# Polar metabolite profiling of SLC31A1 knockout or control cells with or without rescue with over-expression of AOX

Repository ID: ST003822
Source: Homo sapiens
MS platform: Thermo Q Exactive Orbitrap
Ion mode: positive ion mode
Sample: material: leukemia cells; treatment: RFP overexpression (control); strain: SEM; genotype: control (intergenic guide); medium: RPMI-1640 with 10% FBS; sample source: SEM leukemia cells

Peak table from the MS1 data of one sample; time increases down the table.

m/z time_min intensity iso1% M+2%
327.034 3.18 7.4e4 - -
385.048 3.18 7.2e4 - -
154.086 3.18 5.0e4 - -
160.097 3.18 4.8e4 - -
193.163 3.18 4.4e4 - -
185.100 3.18 4.3e4 - -
125.090 3.18 3.3e4 - -
169.086 3.18 2.9e4 - -
459.067 3.21 3.4e5 - -
445.964 3.21 2.8e5 - -
245.065 3.21 2.4e5 - -
214.071 3.21 1.9e5 - -
121.040 3.21 1.8e5 - -
97.102 3.21 9.5e4 - -
487.004 3.21 7.5e4 - -
210.080 3.21 6.5e4 - -
200.055 3.21 4.9e4 - -
347.144 3.21 4.7e4 - -
306.118 3.21 3.6e4 - -
203.175 3.21 3.4e4 - -
84.044 3.21 3.1e4 - -
201.087 3.23 3.9e5 11 -
479.944 3.23 3.0e5 17 -
478.952 3.23 2.8e5 - -
846.896 3.23 2.5e5 39 37
183.076 3.23 6.7e4 - -
315.088 3.23 4.7e4 - -
302.050 3.23 4.1e4 - -
256.039 3.23 3.6e4 - -
232.118 3.23 3.5e4 - -
260.076 3.23 3.4e4 - -
136.076 3.23 3.1e4 - -
254.160 3.26 3.5e5 9 -
124.039 3.26 1.3e5 - -
141.066 3.26 1.1e5 - -
125.107 3.26 3.9e4 - -
180.175 3.26 3.9e4 - -
216.123 3.26 3.3e4 - -
73.065 3.26 3.3e4 - -
438.377 3.26 2.9e4 - -
134.060 3.28 7.2e4 - -
445.050 3.28 4.6e4 - -
237.196 3.28 3.5e4 - -
120.068 3.28 3.3e4 - -
128.107 3.28 3.1e4 - -
128.034 3.28 3.0e4 - -
262.092 3.28 3.0e4 - -
152.071 3.31 3.1e5 - -
269.046 3.31 1.7e5 - -
235.007 3.31 1.2e5 - -
214.091 3.31 6.9e4 - -
359.108 3.31 5.6e4 - -
164.055 3.31 5.2e4 - -
182.066 3.31 4.5e4 - -
153.066 3.31 3.6e4 - -
131.034 3.33 1.4e5 - -
445.935 3.33 8.6e4 - -
377.144 3.33 6.9e4 - -
422.976 3.33 6.8e4 - -
381.019 3.33 6.3e4 - -
195.076 3.33 5.4e4 - -
428.950 3.33 5.3e4 - -
115.039 3.33 5.0e4 - -
146.118 3.33 4.2e4 - -
281.139 3.33 3.7e4 - -
150.055 3.36 9.6e4 - -
127.087 3.36 9.0e4 - -
111.493 3.36 5.2e4 - -
113.071 3.38 2.8e5 - -
375.091 3.38 5.0e4 - -
150.027 3.38 4.2e4 - -
721.587 3.38 3.0e4 - -
239.066 3.41 2.9e5 - -
168.065 3.41 2.7e5 - -
445.726 3.41 5.8e4 - -
226.075 3.41 5.8e4 - -
178.035 3.41 3.0e4 - -
270.315 3.43 9.0e4 - -
174.076 3.45 1.3e5 - -
150.076 3.45 4.4e4 - -
174.112 3.45 3.1e4 - -
328.109 3.48 2.8e4 - -
906.596 3.48 2.6e4 - -
536.166 3.48 2.5e4 - -
475.011 3.50 2.8e4 - -
227.103 3.50 2.8e4 - -
833.583 3.50 2.7e4 - -
442.036 3.53 1.6e5 - -
446.234 3.53 3.9e4 - -
403.303 3.53 3.5e4 - -
767.533 3.53 3.4e4 - -
313.175 3.53 2.7e4 - -
446.009 3.55 1.8e5 - -
449.968 3.55 1.8e5 - -
446.223 3.55 5.4e4 - -
199.027 3.55 4.7e4 - -
432.235 3.55 3.8e4 - -
150.063 3.55 3.6e4 - -
377.165 3.55 3.5e4 - -
274.092 3.55 3.5e4 - -
